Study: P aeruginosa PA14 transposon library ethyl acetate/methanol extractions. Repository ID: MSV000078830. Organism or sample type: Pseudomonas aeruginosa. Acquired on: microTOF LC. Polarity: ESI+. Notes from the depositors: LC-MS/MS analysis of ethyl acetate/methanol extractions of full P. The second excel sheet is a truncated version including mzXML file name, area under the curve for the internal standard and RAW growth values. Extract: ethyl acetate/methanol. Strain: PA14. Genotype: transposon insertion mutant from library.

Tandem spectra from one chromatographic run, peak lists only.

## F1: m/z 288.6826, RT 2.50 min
{110.072 = 100; 178.134 = 64; 223.157 = 63; 251.147 = 21; 116.070 = 19; 111.076 = 12; 179.135 = 11; 95.058 = 10; 70.062 = 9; 83.059 = 9; 86.097 = 8; 224.155 = 8; 252.091 = 8; 183.152 = 7; 220.145 = 7; 206.127 = 7; 233.141 = 6; 189.091 = 6; 229.162 = 5; 136.091 = 5; 239.137 = 5; 167.088 = 4; 138.069 = 4; 93.043 = 4; 155.098 = 4; 179.065 = 4; 193.145 = 4; 236.065 = 3}

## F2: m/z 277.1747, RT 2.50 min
{86.095 = 100; 167.083 = 73; 195.074 = 59; 184.113 = 55; 183.149 = 46; 212.105 = 46; 229.156 = 34; 125.070 = 33; 70.063 = 33; 220.142 = 30; 196.061 = 29; 263.145 = 29; 150.054 = 27; 239.139 = 25; 211.144 = 24; 139.089 = 17; 153.067 = 16; 168.083 = 13; 210.161 = 13; 177.066 = 11; 266.148 = 10; 204.067 = 10; 185.107 = 9; 175.117 = 9; 110.030 = 8; 115.049 = 8; 84.044 = 7; 120.093 = 7}

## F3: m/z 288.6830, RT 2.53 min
{110.071 = 100; 178.133 = 56; 223.155 = 54; 251.152 = 20; 116.072 = 17; 95.059 = 11; 224.160 = 8; 179.136 = 8; 86.096 = 7; 206.133 = 7; 70.066 = 6; 111.072 = 5; 93.046 = 4; 138.069 = 4; 181.112 = 3; 234.122 = 3; 108.066 = 3; 136.084 = 3; 233.140 = 2; 184.155 = 2; 117.072 = 2; 222.161 = 2; 155.099 = 2; 211.138 = 2; 252.151 = 2; 122.075 = 2; 161.108 = 2; 193.136 = 2}

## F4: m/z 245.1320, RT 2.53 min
{154.073 = 100; 120.081 = 38; 172.116 = 33; 153.066 = 16; 121.085 = 10; 217.135 = 7; 126.076 = 7; 105.070 = 6; 125.073 = 5; 155.061 = 5; 148.080 = 5; 70.066 = 5; 133.892 = 4; 173.120 = 4; 99.071 = 4; 103.050 = 3; 138.069 = 3; 104.055 = 3; 106.068 = 3; 170.101 = 3; 123.057 = 3; 218.129 = 3; 112.031 = 2; 197.125 = 2; 149.041 = 2; 104.876 = 2; 119.074 = 2; 137.071 = 2}

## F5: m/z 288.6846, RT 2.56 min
{110.072 = 100; 223.156 = 68; 178.133 = 62; 251.150 = 21; 116.071 = 14; 70.063 = 12; 179.136 = 9; 224.158 = 8; 206.130 = 8; 86.094 = 6; 95.059 = 5; 234.125 = 4; 181.110 = 4; 83.057 = 4; 252.152 = 4; 138.066 = 3; 111.074 = 3; 93.045 = 3; 233.142 = 2; 183.147 = 2; 161.109 = 2; 166.105 = 2; 190.136 = 2; 155.093 = 2; 146.091 = 2; 122.070 = 2; 193.136 = 2; 149.111 = 1}

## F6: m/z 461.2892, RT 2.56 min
{263.140 = 100; 360.192 = 60; 169.134 = 22; 361.192 = 20; 264.145 = 17; 197.128 = 16; 70.065 = 11; 98.058 = 5; 170.137 = 4; 126.053 = 4; 166.087 = 3; 195.115 = 3; 362.192 = 2; 348.186 = 2; 72.082 = 2; 229.158 = 2; 167.121 = 2; 99.061 = 2; 265.140 = 2; 223.158 = 1; 344.116 = 1; 171.135 = 1; 349.187 = 1; 217.145 = 1; 251.147 = 1; 213.130 = 1; 206.130 = 1; 170.058 = 1}

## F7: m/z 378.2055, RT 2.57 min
{229.152 = 100; 212.105 = 69; 157.062 = 55; 167.080 = 52; 184.108 = 38; 70.063 = 31; 203.064 = 26; 86.093 = 22; 309.149 = 22; 175.072 = 18; 239.140 = 18; 195.077 = 16; 201.120 = 14; 217.133 = 11; 264.131 = 11; 213.105 = 11; 204.067 = 10; 138.061 = 10; 143.087 = 10; 226.064 = 9; 263.141 = 9; 110.023 = 9; 123.121 = 9; 165.112 = 9; 308.154 = 9; 115.052 = 8; 170.065 = 8; 267.119 = 8}

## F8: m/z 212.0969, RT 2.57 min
{197.071 = 100; 179.058 = 34; 168.068 = 33; 183.093 = 20; 196.065 = 14; 198.072 = 11; 169.075 = 10; 180.066 = 6; 170.078 = 6; 129.046 = 4; 171.048 = 3; 69.066 = 3; 152.052 = 3; 140.046 = 3; 130.040 = 2; 199.072 = 2; 195.063 = 2; 159.063 = 2; 84.085 = 2; 153.060 = 2; 184.085 = 2}

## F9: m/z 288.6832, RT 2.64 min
{110.071 = 100; 178.132 = 83; 223.155 = 42; 116.069 = 16; 224.157 = 16; 70.063 = 13; 206.131 = 13; 229.140 = 11; 93.043 = 10; 251.153 = 10; 156.134 = 9; 231.074 = 9; 120.074 = 9; 252.154 = 8; 97.076 = 8; 107.054 = 8; 185.133 = 8; 184.059 = 8; 184.145 = 7; 83.059 = 7; 148.132 = 7; 205.188 = 7; 278.229 = 7; 156.079 = 6; 204.148 = 6; 202.095 = 6; 217.126 = 6; 270.176 = 6}

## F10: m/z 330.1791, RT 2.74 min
{169.097 = 100; 217.134 = 91; 298.157 = 71; 270.158 = 59; 141.102 = 55; 120.082 = 31; 72.081 = 29; 227.109 = 29; 245.131 = 26; 70.066 = 25; 218.134 = 21; 183.112 = 21; 199.114 = 20; 84.047 = 18; 86.096 = 16; 118.088 = 13; 316.155 = 12; 229.111 = 10; 151.087 = 9; 142.105 = 9; 299.156 = 9; 307.174 = 9; 201.136 = 9; 146.099 = 8; 123.100 = 8; 170.104 = 8; 280.168 = 7; 145.037 = 7}

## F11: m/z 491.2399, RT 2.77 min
{217.131 = 100; 376.172 = 76; 245.128 = 60; 201.102 = 59; 120.079 = 56; 263.139 = 42; 360.188 = 33; 104.053 = 32; 136.076 = 27; 229.116 = 26; 121.084 = 23; 330.171 = 18; 116.067 = 18; 377.173 = 17; 218.132 = 16; 199.122 = 15; 138.121 = 14; 244.171 = 13; 358.166 = 13; 328.166 = 13; 200.170 = 12; 262.118 = 11; 246.123 = 11; 235.105 = 11; 326.181 = 11; 374.113 = 10; 257.116 = 10; 152.075 = 10}

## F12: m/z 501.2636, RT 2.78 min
{230.115 = 100; 337.220 = 34; 252.131 = 31; 240.169 = 18; 213.083 = 17; 229.150 = 15; 332.138 = 15; 318.138 = 13; 464.187 = 13; 153.983 = 12; 231.110 = 11; 313.100 = 11; 70.065 = 11; 301.193 = 11; 261.120 = 10; 86.095 = 10; 449.198 = 10; 168.087 = 9; 233.134 = 9; 408.167 = 9; 196.079 = 9; 267.178 = 9; 118.060 = 8; 288.194 = 8; 180.111 = 8; 227.167 = 8; 234.137 = 8; 273.129 = 8}

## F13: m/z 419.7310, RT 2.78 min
{230.112 = 100; 155.082 = 85; 183.151 = 48; 217.131 = 48; 337.219 = 48; 70.064 = 40; 188.076 = 37; 252.135 = 33; 399.200 = 31; 245.130 = 31; 213.101 = 27; 133.065 = 24; 229.139 = 23; 138.128 = 22; 268.158 = 20; 242.113 = 17; 253.136 = 17; 128.092 = 16; 302.154 = 16; 240.168 = 15; 113.106 = 14; 315.100 = 14; 132.076 = 13; 277.157 = 13; 129.097 = 13; 195.098 = 13; 365.216 = 13; 174.081 = 12}

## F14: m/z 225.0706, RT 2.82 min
{179.060 = 100; 207.057 = 36; 180.065 = 31; 152.048 = 8; 197.065 = 8; 208.062 = 7; 153.046 = 6; 171.052 = 6; 178.030 = 5; 156.972 = 4; 123.099 = 4; 130.033 = 3; 159.063 = 3; 182.091 = 3; 95.009 = 3; 146.060 = 3; 209.797 = 2; 181.078 = 2; 217.239 = 2}

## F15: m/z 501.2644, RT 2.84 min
{230.114 = 100; 233.131 = 64; 183.148 = 63; 261.127 = 54; 337.223 = 50; 213.093 = 41; 365.218 = 37; 155.081 = 35; 217.134 = 31; 301.191 = 30; 245.134 = 27; 252.138 = 23; 136.074 = 19; 246.134 = 19; 231.117 = 18; 408.193 = 18; 204.145 = 17; 70.061 = 17; 116.074 = 16; 133.053 = 15; 110.070 = 14; 338.221 = 13; 399.203 = 13; 262.129 = 13; 184.074 = 12; 224.132 = 12; 185.177 = 12; 227.125 = 12}

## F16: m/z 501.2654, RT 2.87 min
{230.114 = 100; 155.083 = 34; 213.089 = 30; 136.078 = 28; 183.149 = 23; 245.129 = 23; 337.228 = 21; 217.132 = 20; 252.134 = 16; 231.116 = 16; 261.126 = 15; 233.131 = 14; 338.226 = 13; 365.220 = 11; 120.080 = 10; 240.171 = 10; 70.065 = 10; 329.183 = 9; 318.151 = 9; 133.060 = 8; 408.194 = 8; 301.191 = 8; 218.135 = 8; 204.136 = 7; 330.181 = 7; 302.152 = 6; 476.247 = 6; 214.092 = 6}

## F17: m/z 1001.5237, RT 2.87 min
{337.225 = 100; 365.219 = 65; 594.324 = 58; 230.114 = 47; 1001.510 = 44; 252.136 = 38; 261.122 = 32; 233.129 = 20; 183.152 = 19; 595.322 = 17; 772.412 = 14; 155.083 = 14; 338.222 = 14; 366.221 = 13; 245.130 = 13; 390.184 = 13; 229.155 = 12; 512.281 = 12; 530.294 = 12; 217.133 = 10; 577.300 = 10; 408.192 = 9; 744.406 = 9; 741.389 = 9; 240.168 = 8; 484.286 = 8; 562.263 = 8; 505.246 = 7}

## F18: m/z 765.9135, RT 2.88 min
{229.156 = 100; 530.297 = 24; 155.081 = 22; 230.148 = 17; 337.224 = 17; 302.150 = 12; 365.219 = 12; 594.324 = 11; 376.221 = 9; 183.150 = 8; 127.085 = 8; 217.135 = 6; 531.298 = 6; 252.134 = 6; 399.199 = 5; 284.141 = 5; 245.130 = 5; 233.132 = 4; 338.230 = 4; 261.125 = 4; 274.156 = 4; 303.154 = 4; 595.323 = 3; 484.287 = 3; 120.081 = 3; 377.227 = 3; 70.065 = 3; 371.208 = 3}

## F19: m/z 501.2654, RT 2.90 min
{230.115 = 100; 337.224 = 59; 213.089 = 47; 229.100 = 46; 184.076 = 45; 155.083 = 35; 183.148 = 32; 245.125 = 29; 233.128 = 27; 252.135 = 24; 217.133 = 23; 70.063 = 21; 261.122 = 21; 204.138 = 18; 240.172 = 17; 231.119 = 17; 338.226 = 15; 387.207 = 12; 365.217 = 11; 120.081 = 10; 399.187 = 10; 408.180 = 10; 136.077 = 10; 156.087 = 9; 127.089 = 8; 301.189 = 8; 363.182 = 8; 284.141 = 8}

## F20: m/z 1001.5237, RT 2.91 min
{337.224 = 100; 594.324 = 93; 230.113 = 74; 365.218 = 69; 1001.514 = 52; 233.129 = 33; 261.124 = 32; 252.134 = 31; 595.330 = 23; 183.149 = 23; 408.190 = 17; 577.294 = 13; 136.074 = 13; 390.177 = 13; 155.082 = 13; 741.392 = 12; 399.202 = 12; 484.289 = 12; 338.223 = 12; 505.248 = 11; 245.130 = 11; 366.219 = 10; 329.182 = 10; 500.289 = 9; 562.262 = 9; 231.118 = 9; 387.213 = 9; 772.403 = 9}

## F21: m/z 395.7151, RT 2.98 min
{245.130 = 100; 136.075 = 42; 120.079 = 39; 261.123 = 39; 229.151 = 31; 390.189 = 30; 217.135 = 30; 227.121 = 29; 233.127 = 29; 70.065 = 22; 203.085 = 18; 137.067 = 18; 270.163 = 16; 132.047 = 15; 155.077 = 15; 240.173 = 15; 246.127 = 15; 176.063 = 14; 209.069 = 14; 219.131 = 14; 284.140 = 14; 98.059 = 13; 126.052 = 13; 290.149 = 13; 201.127 = 12; 249.106 = 12; 286.164 = 12; 313.146 = 12}

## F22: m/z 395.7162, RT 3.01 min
{217.134 = 100; 245.128 = 90; 136.074 = 68; 233.129 = 56; 120.081 = 54; 155.081 = 37; 70.065 = 35; 261.125 = 30; 229.150 = 29; 252.134 = 27; 290.148 = 25; 246.124 = 20; 203.086 = 19; 91.054 = 19; 318.139 = 19; 302.141 = 18; 132.073 = 17; 371.208 = 15; 234.127 = 13; 191.104 = 12; 387.197 = 12; 137.076 = 11; 201.145 = 10; 390.179 = 10; 127.083 = 10; 319.169 = 10; 230.154 = 9; 148.075 = 8}

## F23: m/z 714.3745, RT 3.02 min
{244.128 = 100; 183.158 = 26; 147.076 = 23; 261.128 = 19; 282.118 = 16; 386.192 = 15; 229.148 = 14; 233.127 = 14; 477.261 = 14; 392.165 = 14; 180.069 = 12; 261.200 = 12; 447.160 = 12; 272.123 = 12; 584.281 = 12; 312.165 = 12; 156.087 = 11; 490.230 = 11; 325.167 = 11; 395.175 = 11; 223.102 = 10; 410.152 = 10; 245.140 = 10; 127.084 = 10; 213.119 = 10; 246.143 = 10; 415.176 = 10; 419.225 = 10}

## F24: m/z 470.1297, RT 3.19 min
{246.064 = 100; 247.053 = 57; 155.077 = 12; 170.068 = 12; 183.006 = 7; 171.067 = 7; 245.068 = 7; 332.126 = 7; 144.080 = 7; 199.072 = 7; 298.049 = 7; 226.121 = 6; 243.087 = 6; 433.028 = 6; 176.080 = 6; 297.906 = 6; 339.156 = 6; 455.061 = 6; 224.176 = 5; 401.102 = 5; 411.199 = 5; 84.038 = 5; 86.096 = 5; 248.060 = 5; 183.178 = 5; 231.152 = 5; 247.178 = 5; 381.118 = 5}

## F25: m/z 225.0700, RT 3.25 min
{179.060 = 100; 180.067 = 42; 207.056 = 25; 181.076 = 9; 197.072 = 8; 152.050 = 7; 208.061 = 6; 171.052 = 5; 178.028 = 4; 212.059 = 3; 129.048 = 2; 130.042 = 2; 159.062 = 2; 153.049 = 2; 92.050 = 2; 170.059 = 2; 156.067 = 2; 151.040 = 1; 157.972 = 1; 120.043 = 1; 140.046 = 1}

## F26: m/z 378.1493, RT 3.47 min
{203.080 = 100; 159.052 = 49; 161.068 = 36; 177.068 = 35; 314.125 = 35; 215.077 = 21; 204.086 = 20; 160.061 = 19; 185.063 = 15; 378.150 = 14; 131.059 = 14; 104.047 = 13; 120.077 = 12; 205.060 = 12; 199.089 = 11; 172.070 = 11; 186.074 = 10; 149.056 = 8; 218.097 = 8; 298.984 = 8; 332.141 = 8; 156.078 = 8; 184.076 = 7; 262.128 = 7; 331.104 = 7; 281.107 = 7; 144.075 = 6; 162.075 = 6}

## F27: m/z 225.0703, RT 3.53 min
{179.062 = 100; 207.056 = 34; 180.065 = 21; 152.050 = 9; 208.058 = 6; 197.071 = 5; 153.048 = 4; 171.057 = 2; 181.071 = 2; 170.059 = 2; 212.058 = 1}

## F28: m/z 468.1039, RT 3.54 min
{247.049 = 100; 253.043 = 32; 207.054 = 24; 273.054 = 17; 225.067 = 13; 337.259 = 8; 244.038 = 6; 262.048 = 6; 246.141 = 5; 244.158 = 5; 412.287 = 5; 219.025 = 4; 209.124 = 4; 248.047 = 4; 317.047 = 4; 255.048 = 4; 211.147 = 3; 208.056 = 3; 263.161 = 3; 254.039 = 3; 245.050 = 2; 179.060 = 2; 254.204 = 2; 242.186 = 2; 319.239 = 2; 430.180 = 2; 163.059 = 2; 81.073 = 2}

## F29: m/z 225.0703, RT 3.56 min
{179.061 = 100; 180.066 = 47; 207.055 = 32; 225.068 = 8; 152.048 = 6; 197.071 = 5; 208.060 = 5; 212.059 = 4; 153.049 = 4; 170.059 = 3; 181.070 = 3; 171.056 = 3; 184.071 = 2; 172.060 = 1; 128.051 = 1; 154.060 = 1}

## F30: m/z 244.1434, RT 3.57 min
{159.068 = 100; 172.075 = 37; 185.083 = 34; 175.066 = 34; 162.051 = 31; 184.073 = 29; 186.079 = 24; 146.057 = 21; 173.084 = 19; 187.061 = 16; 143.079 = 16; 202.078 = 16; 91.050 = 15; 118.067 = 14; 168.078 = 13; 133.056 = 13; 170.059 = 12; 242.149 = 12; 160.068 = 11; 212.102 = 10; 158.060 = 8}

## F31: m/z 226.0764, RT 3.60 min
{179.060 = 100; 180.067 = 83; 207.056 = 19; 181.070 = 13; 212.059 = 12; 152.050 = 9; 184.075 = 6; 153.049 = 6; 208.061 = 5; 170.060 = 4; 185.081 = 4; 197.076 = 3; 213.060 = 2; 154.057 = 2; 171.056 = 2; 183.057 = 2; 186.094 = 2; 130.042 = 2; 129.045 = 2; 182.074 = 2; 125.039 = 2; 209.058 = 1; 167.072 = 1; 173.127 = 1}

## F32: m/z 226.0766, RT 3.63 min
{180.067 = 100; 179.059 = 79; 181.070 = 17; 207.056 = 15; 208.059 = 9; 212.061 = 6; 152.049 = 6; 213.059 = 5; 183.056 = 3; 185.084 = 3; 186.087 = 2; 170.070 = 2; 107.081 = 2; 146.056 = 2; 153.052 = 1; 184.968 = 1; 209.063 = 1; 130.049 = 1; 178.202 = 1; 157.075 = 1; 179.969 = 1; 182.071 = 1; 198.074 = 1; 154.062 = 1; 178.030 = 1; 184.064 = 1}

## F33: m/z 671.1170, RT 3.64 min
{347.048 = 100; 246.000 = 23; 348.050 = 21; 247.006 = 9; 269.080 = 7; 190.030 = 4; 349.043 = 4; 350.052 = 3; 325.067 = 3; 270.078 = 2; 342.108 = 2; 283.056 = 2; 247.087 = 2; 129.061 = 2; 257.075 = 2; 237.076 = 2; 321.136 = 2; 427.249 = 2; 422.192 = 2; 183.100 = 2; 303.067 = 2; 361.195 = 2; 497.255 = 2; 243.046 = 2; 247.993 = 2; 300.054 = 2; 319.129 = 2; 550.308 = 2}

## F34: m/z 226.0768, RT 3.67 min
{180.068 = 100; 179.060 = 67; 181.074 = 12; 212.060 = 10; 207.056 = 4; 183.058 = 4; 152.050 = 3; 208.061 = 3; 184.065 = 3; 153.057 = 3; 154.056 = 2; 213.059 = 2; 156.067 = 2; 197.071 = 1; 170.056 = 1; 182.071 = 1}

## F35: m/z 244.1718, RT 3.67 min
{244.169 = 100; 159.067 = 34; 184.076 = 13; 172.076 = 9; 185.081 = 7; 173.079 = 6; 175.061 = 5; 242.156 = 5; 160.073 = 5; 146.060 = 4; 120.042 = 4; 158.064 = 4; 174.055 = 4; 161.039 = 3; 168.078 = 3; 202.103 = 3; 183.069 = 3; 188.090 = 3; 200.110 = 3; 162.057 = 2; 143.071 = 2; 186.065 = 2; 226.255 = 2; 171.058 = 2; 166.084 = 2; 118.060 = 2; 197.080 = 2; 198.087 = 2}

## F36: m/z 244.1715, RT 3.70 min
{244.169 = 100; 159.068 = 34; 172.075 = 18; 184.076 = 12; 242.156 = 10; 130.068 = 6; 173.083 = 5; 185.084 = 4; 160.069 = 4; 175.064 = 4; 147.068 = 4; 162.055 = 3; 186.088 = 3; 144.045 = 3; 158.063 = 2; 168.091 = 2; 145.050 = 2; 199.092 = 2; 146.063 = 2; 162.915 = 2; 176.071 = 2; 68.015 = 2; 202.087 = 2; 191.113 = 2; 92.056 = 2; 186.158 = 1; 98.059 = 1; 174.063 = 1}

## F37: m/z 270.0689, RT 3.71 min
{207.055 = 100; 206.045 = 96; 224.058 = 71; 179.061 = 49; 225.065 = 46; 178.053 = 37; 209.035 = 15; 227.046 = 15; 256.049 = 15; 193.036 = 9; 177.054 = 9; 254.060 = 8; 198.102 = 8; 235.054 = 7; 102.095 = 6; 230.029 = 6; 180.067 = 6; 185.038 = 6; 234.039 = 6; 240.049 = 6; 128.056 = 5; 226.073 = 5; 236.160 = 5; 210.047 = 5; 182.050 = 4; 197.076 = 4; 238.133 = 4; 252.048 = 4}

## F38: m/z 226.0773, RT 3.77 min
{180.068 = 100; 179.061 = 45; 181.073 = 17; 212.059 = 11; 208.063 = 4; 207.056 = 4; 184.061 = 3; 153.055 = 3; 154.060 = 2; 152.051 = 2; 183.054 = 2; 213.061 = 1; 170.060 = 1; 182.083 = 1; 185.064 = 1}

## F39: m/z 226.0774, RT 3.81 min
{180.068 = 100; 179.061 = 36; 181.073 = 17; 212.058 = 11; 184.063 = 4; 153.058 = 3; 208.062 = 2; 213.063 = 2; 207.057 = 2; 154.062 = 2; 182.080 = 1; 209.072 = 1}

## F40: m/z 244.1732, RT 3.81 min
{244.171 = 100; 159.068 = 39; 172.075 = 17; 242.154 = 6; 184.075 = 5; 173.081 = 4; 160.073 = 4; 185.082 = 3; 158.059 = 3; 175.062 = 2; 168.082 = 1; 186.088 = 1; 132.075 = 1; 146.059 = 1; 106.022 = 1; 187.098 = 1; 188.067 = 1; 130.068 = 1; 177.071 = 1; 120.045 = 1}

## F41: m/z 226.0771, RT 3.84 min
{180.068 = 100; 179.061 = 33; 181.074 = 23; 212.059 = 11; 153.054 = 4; 208.062 = 3; 182.078 = 2; 184.065 = 2; 213.061 = 1; 207.059 = 1; 154.059 = 1; 209.071 = 1}

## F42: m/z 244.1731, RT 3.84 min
{244.171 = 100; 159.069 = 38; 172.076 = 15; 184.075 = 6; 160.073 = 5; 242.154 = 5; 173.085 = 3; 186.085 = 2; 158.059 = 2; 185.082 = 2; 130.068 = 1; 175.064 = 1; 199.092 = 1; 145.052 = 1; 188.078 = 1; 183.066 = 1; 176.069 = 1; 198.091 = 1}

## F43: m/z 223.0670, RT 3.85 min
{180.068 = 100; 179.060 = 48; 212.059 = 15; 190.997 = 5; 153.057 = 4; 207.040 = 3; 184.062 = 2; 209.019 = 2; 177.096 = 2; 211.009 = 2; 181.073 = 2; 183.056 = 2; 172.018 = 2; 210.016 = 2; 208.053 = 1; 156.061 = 1; 152.052 = 1; 154.051 = 1; 192.995 = 1; 191.998 = 1}

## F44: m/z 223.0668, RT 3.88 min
{180.069 = 100; 179.060 = 38; 212.059 = 17; 208.062 = 7; 184.061 = 5; 153.056 = 3; 181.074 = 2; 183.056 = 2; 207.048 = 1; 130.040 = 1}

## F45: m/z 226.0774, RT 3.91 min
{180.068 = 100; 179.061 = 41; 181.075 = 24; 212.057 = 12; 153.057 = 4; 208.062 = 4; 184.063 = 4; 182.076 = 2; 213.061 = 2; 154.063 = 2; 183.056 = 1}

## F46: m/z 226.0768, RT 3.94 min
{180.067 = 100; 179.059 = 46; 181.072 = 22; 212.058 = 16; 184.062 = 6; 207.053 = 4; 213.059 = 4; 154.058 = 3; 156.063 = 3; 208.058 = 3; 182.086 = 3; 153.059 = 2; 152.049 = 2; 209.055 = 2; 183.054 = 2; 197.071 = 2; 223.093 = 2; 170.049 = 1; 83.088 = 1; 169.070 = 1; 211.942 = 1; 105.039 = 1; 109.102 = 1}

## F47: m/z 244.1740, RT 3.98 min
{244.171 = 100; 159.070 = 46; 172.076 = 14; 160.072 = 5; 173.080 = 3; 130.065 = 1; 158.061 = 1; 184.076 = 1; 186.083 = 1; 145.051 = 1; 120.046 = 1}

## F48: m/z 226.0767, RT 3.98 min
{180.067 = 100; 179.061 = 55; 181.073 = 26; 212.056 = 23; 208.065 = 11; 207.060 = 7; 182.072 = 5; 213.055 = 5; 184.064 = 5; 154.071 = 4; 153.053 = 4; 159.063 = 3; 226.074 = 3; 209.060 = 3; 197.075 = 3; 130.033 = 2; 157.972 = 2; 178.048 = 2; 185.045 = 2; 152.067 = 2; 183.066 = 2; 197.967 = 2; 210.028 = 2; 218.990 = 2; 139.089 = 1; 156.071 = 1; 211.138 = 1}

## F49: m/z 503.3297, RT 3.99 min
{244.171 = 100; 260.165 = 23; 245.171 = 10; 261.161 = 4; 159.070 = 2; 246.171 = 2; 466.065 = 1; 256.167 = 1; 278.986 = 1; 180.900 = 1; 98.059 = 1; 121.085 = 1; 184.077 = 1; 259.188 = 1; 349.041 = 1; 363.197 = 1; 419.265 = 1; 261.077 = 1}

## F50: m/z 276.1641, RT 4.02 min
{175.061 = 100; 276.162 = 38; 162.059 = 29; 146.060 = 25; 188.067 = 21; 258.140 = 19; 178.044 = 18; 147.066 = 14; 114.030 = 13; 132.039 = 13; 230.165 = 12; 163.084 = 11; 159.071 = 11; 206.991 = 11; 173.079 = 10; 97.089 = 9; 193.056 = 8; 116.054 = 8; 247.058 = 8; 274.184 = 7; 174.076 = 5}

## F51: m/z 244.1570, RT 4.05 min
{159.068 = 100; 186.054 = 89; 188.063 = 31; 146.054 = 27; 175.060 = 23; 202.086 = 22; 131.045 = 13; 187.046 = 10; 184.079 = 9; 77.032 = 8; 172.076 = 8; 210.092 = 8; 147.071 = 7; 149.134 = 7; 177.104 = 7; 201.073 = 7; 162.847 = 6; 229.044 = 6}
